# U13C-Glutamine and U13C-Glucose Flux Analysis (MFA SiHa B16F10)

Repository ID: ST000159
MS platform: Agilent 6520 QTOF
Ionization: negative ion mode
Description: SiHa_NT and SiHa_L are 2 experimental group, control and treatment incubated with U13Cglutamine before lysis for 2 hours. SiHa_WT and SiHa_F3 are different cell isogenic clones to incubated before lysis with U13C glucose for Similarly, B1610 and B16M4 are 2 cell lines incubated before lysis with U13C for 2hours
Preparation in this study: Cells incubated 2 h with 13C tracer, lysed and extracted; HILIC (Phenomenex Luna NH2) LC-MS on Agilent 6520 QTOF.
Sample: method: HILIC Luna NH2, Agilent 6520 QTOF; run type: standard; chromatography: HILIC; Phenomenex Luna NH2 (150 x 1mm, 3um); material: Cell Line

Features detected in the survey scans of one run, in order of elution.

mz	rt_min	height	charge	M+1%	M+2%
491.302	15.43	7.3e2	-	-	-
340.980	15.43	7.3e2	-	-	-
314.026	15.45	1.5e3	2	57	-
463.277	15.45	1.1e3	-	-	-
310.091	15.47	8.1e2	-	-	-
294.888	15.48	1.5e3	-	-	-
371.242	15.48	8.4e2	-	-	-
473.289	15.50	1.4e3	-	-	-
437.970	15.50	9.6e2	-	-	-
435.282	15.50	8.4e2	-	-	-
261.129	15.50	7.9e2	-	-	-
137.934	15.50	7.3e2	-	-	-
477.286	15.52	7.7e2	-	-	-
340.986	15.52	7.7e2	-	-	-
390.251	15.53	1.0e3	-	-	-
439.113	15.55	9.9e2	-	-	-
271.100	15.55	9.9e2	-	-	-
253.023	15.55	8.6e2	-	-	-
146.029	15.55	8.6e2	-	-	-
431.231	15.58	1.4e3	-	-	-
476.307	15.58	7.6e2	-	-	-
272.089	15.60	9.9e2	-	-	-
141.016	15.62	1.4e3	-	-	-
1030.009	15.62	1.3e3	-	-	-
1000.925	15.62	7.7e2	-	-	-
431.236	15.63	1.4e3	-	-	-
266.151	15.63	1.1e3	-	-	-
311.094	15.63	1.1e3	-	-	-
310.098	15.63	9.4e2	-	-	-
146.032	15.63	7.4e2	-	-	-
275.105	15.67	1.3e3	-	-	-
445.281	15.67	8.3e2	-	-	-
211.076	15.67	7.3e2	-	-	-
412.824	15.68	1.7e3	-	-	-
312.901	15.68	1.1e3	-	-	-
459.303	15.68	1.0e3	-	-	-
311.899	15.70	8.5e2	-	-	-
435.281	15.72	8.1e2	-	-	-
377.191	15.72	7.6e2	-	-	-
494.309	15.72	7.2e2	-	-	-
